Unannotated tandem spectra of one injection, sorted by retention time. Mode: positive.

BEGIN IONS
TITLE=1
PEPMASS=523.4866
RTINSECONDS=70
162.022 483
205.208 107
257.047 53
280.142 204
284.210 229
298.084 339
299.162 999
300.240 265
334.960 247
487.054 365
END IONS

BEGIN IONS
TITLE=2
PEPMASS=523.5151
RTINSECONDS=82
224.778 662
225.099 402
251.116 651
257.084 999
278.990 251
282.053 866
283.208 124
414.803 441
445.959 469
447.958 168
476.364 178
489.084 440
504.678 363
504.873 358
END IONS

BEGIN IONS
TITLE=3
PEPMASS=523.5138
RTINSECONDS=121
187.052 183
258.803 999
268.303 338
299.115 149
299.991 294
322.020 150
334.303 500
343.699 41
430.678 480
465.053 521
END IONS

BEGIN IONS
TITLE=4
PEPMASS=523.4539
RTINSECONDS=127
150.885 52
223.084 601
266.053 405
268.209 608
282.303 999
298.181 642
299.053 141
311.990 154
458.927 257
476.428 663
484.116 493
END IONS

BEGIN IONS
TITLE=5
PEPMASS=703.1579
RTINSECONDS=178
321.022 229
351.895 530
360.772 186
362.867 999
364.012 858
364.898 226
411.772 277
421.742 280
544.928 191
553.992 188
628.303 221
668.056 560
670.209 346
687.022 238
END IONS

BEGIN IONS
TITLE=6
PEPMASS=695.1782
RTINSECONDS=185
273.866 89
306.839 44
309.772 108
358.842 999
359.749 61
410.861 132
525.866 65
620.022 85
622.023 61
630.914 55
657.880 141
658.366 87
659.010 87
675.928 65
END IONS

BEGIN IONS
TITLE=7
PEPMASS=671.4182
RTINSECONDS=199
557.004 94
557.995 45
571.022 495
572.010 179
589.012 229
590.059 83
598.982 999
599.970 312
607.009 121
608.007 59
617.014 418
618.025 140
635.023 139
652.997 145
END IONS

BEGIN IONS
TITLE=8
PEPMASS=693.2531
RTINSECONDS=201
510.834 162
526.929 233
574.866 120
590.981 167
591.218 130
601.808 150
603.942 159
619.003 999
619.869 373
620.067 180
621.062 320
628.928 162
655.897 247
656.971 222
END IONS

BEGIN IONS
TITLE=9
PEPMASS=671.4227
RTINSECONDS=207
556.967 128
570.995 481
571.969 216
589.010 192
589.948 76
598.985 999
599.989 437
607.055 146
617.009 463
618.018 179
625.026 68
634.982 355
635.968 86
653.020 293
END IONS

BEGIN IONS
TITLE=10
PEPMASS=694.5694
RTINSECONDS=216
336.053 610
358.719 592
376.866 765
410.855 999
518.023 481
557.928 807
571.084 432
574.960 441
605.835 525
618.942 542
619.090 461
631.180 521
674.959 659
675.246 520
END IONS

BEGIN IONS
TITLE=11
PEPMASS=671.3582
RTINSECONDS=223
556.937 253
557.961 107
570.999 552
571.961 287
589.017 272
589.951 116
598.999 999
599.959 443
607.005 528
616.976 723
617.974 310
634.940 731
635.992 186
652.980 199
END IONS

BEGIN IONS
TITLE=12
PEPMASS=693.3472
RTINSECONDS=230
583.876 181
584.943 335
585.927 186
601.949 176
602.964 410
618.922 999
619.983 307
620.916 285
621.126 176
646.987 219
655.235 269
656.969 283
675.009 409
676.052 155
END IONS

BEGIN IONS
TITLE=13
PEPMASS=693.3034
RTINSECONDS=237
399.366 904
432.843 379
600.837 371
602.907 404
610.962 740
618.880 479
630.181 417
646.965 792
654.240 384
657.428 642
657.992 426
675.116 353
676.174 403
679.972 999
END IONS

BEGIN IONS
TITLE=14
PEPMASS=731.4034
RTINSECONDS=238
320.928 684
321.130 397
392.928 400
441.885 363
463.117 573
651.053 322
654.053 414
670.304 402
694.015 586
695.053 331
695.898 999
698.116 613
711.967 412
714.991 332
END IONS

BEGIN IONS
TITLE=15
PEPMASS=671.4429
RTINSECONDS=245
556.922 392
570.913 580
572.005 293
589.020 452
598.962 999
599.944 259
607.028 531
607.971 226
616.993 867
617.987 195
635.013 730
635.969 271
653.000 381
654.111 248
END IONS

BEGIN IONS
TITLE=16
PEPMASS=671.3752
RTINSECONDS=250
557.972 228
570.923 441
571.918 357
589.030 614
590.094 225
598.995 731
599.950 441
607.016 742
616.937 999
634.177 173
635.034 595
636.062 210
652.897 402
654.174 280
END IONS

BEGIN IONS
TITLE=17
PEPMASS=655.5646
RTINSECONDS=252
301.031 392
448.960 344
479.099 462
583.076 431
590.983 375
593.211 312
595.867 313
600.903 999
619.020 830
621.202 530
636.149 535
637.039 298
639.032 548
640.356 387
END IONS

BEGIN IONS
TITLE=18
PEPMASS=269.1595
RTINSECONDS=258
140.983 269
165.044 66
174.977 55
205.005 55
206.989 435
207.892 53
209.002 527
209.973 83
218.969 149
224.961 242
232.958 245
233.903 62
250.940 999
251.940 119
END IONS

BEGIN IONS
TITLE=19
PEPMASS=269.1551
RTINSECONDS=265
140.823 126
140.997 142
174.045 130
180.994 90
195.959 112
207.008 344
208.915 504
210.158 72
218.936 116
224.938 271
232.964 214
250.928 999
251.287 75
251.940 209
END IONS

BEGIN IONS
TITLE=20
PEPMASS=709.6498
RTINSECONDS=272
283.034 324
284.003 71
301.012 306
302.071 113
319.032 567
319.994 95
637.219 191
654.713 104
655.221 448
656.199 112
673.268 999
674.302 311
691.302 784
692.317 175
END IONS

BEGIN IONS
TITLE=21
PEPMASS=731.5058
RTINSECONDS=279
322.929 150
363.006 239
375.973 135
376.984 999
378.019 618
432.866 89
503.678 133
610.117 143
658.147 109
696.045 152
701.493 184
712.201 161
713.021 126
715.175 175
END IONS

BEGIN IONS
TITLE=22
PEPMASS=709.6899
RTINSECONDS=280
300.834 161
345.960 142
356.984 999
373.899 195
374.957 229
375.982 202
645.046 192
654.925 243
663.304 126
673.240 321
673.989 343
678.210 210
691.017 138
691.259 135
END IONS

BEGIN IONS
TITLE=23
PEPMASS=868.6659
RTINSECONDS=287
374.969 496
380.169 374
414.071 269
512.047 250
512.980 192
515.096 657
547.042 256
722.341 316
753.054 236
850.388 999
850.703 370
851.158 287
851.504 768
852.486 262
END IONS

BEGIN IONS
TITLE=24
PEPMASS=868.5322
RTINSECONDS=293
374.991 150
398.026 113
513.021 117
514.104 108
515.076 412
516.192 136
706.395 213
707.326 157
722.441 197
849.358 103
850.487 999
851.424 402
852.459 179
866.387 741
END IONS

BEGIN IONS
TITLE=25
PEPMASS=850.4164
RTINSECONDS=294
372.942 65
374.999 191
396.119 115
398.134 150
497.097 293
498.095 132
499.087 79
513.099 117
514.109 50
515.124 56
704.421 363
705.438 230
706.374 999
707.398 165
END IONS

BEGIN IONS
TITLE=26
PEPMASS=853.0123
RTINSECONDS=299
398.126 362
399.147 138
706.436 999
707.422 844
708.409 300
709.374 41
END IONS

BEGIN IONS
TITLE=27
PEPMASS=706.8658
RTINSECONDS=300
380.128 43
398.194 669
399.163 165
560.234 999
561.231 362
562.281 60
END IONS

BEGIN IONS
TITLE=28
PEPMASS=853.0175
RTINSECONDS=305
381.130 57
398.166 273
399.205 97
706.430 999
707.373 618
707.527 97
708.404 175
END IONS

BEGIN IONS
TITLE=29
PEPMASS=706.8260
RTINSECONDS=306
380.173 68
398.108 536
399.169 168
560.274 999
561.260 330
562.286 53
END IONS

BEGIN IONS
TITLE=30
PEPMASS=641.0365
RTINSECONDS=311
286.938 999
287.891 108
377.020 74
567.962 127
585.962 52
END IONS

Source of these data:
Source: Fungi
Acquired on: amaZon X
Preparation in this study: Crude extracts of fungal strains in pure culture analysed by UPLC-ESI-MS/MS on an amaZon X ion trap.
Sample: material: crude extract of pure fungal culture; method: UPLC-ESI-MS/MS, amaZon X; setting: root endosphere isolate
Dataset: Metabolomics-based chemotaxonomy of root endophytic fungi - UPLC-ESI-MS/MS dataset
Repository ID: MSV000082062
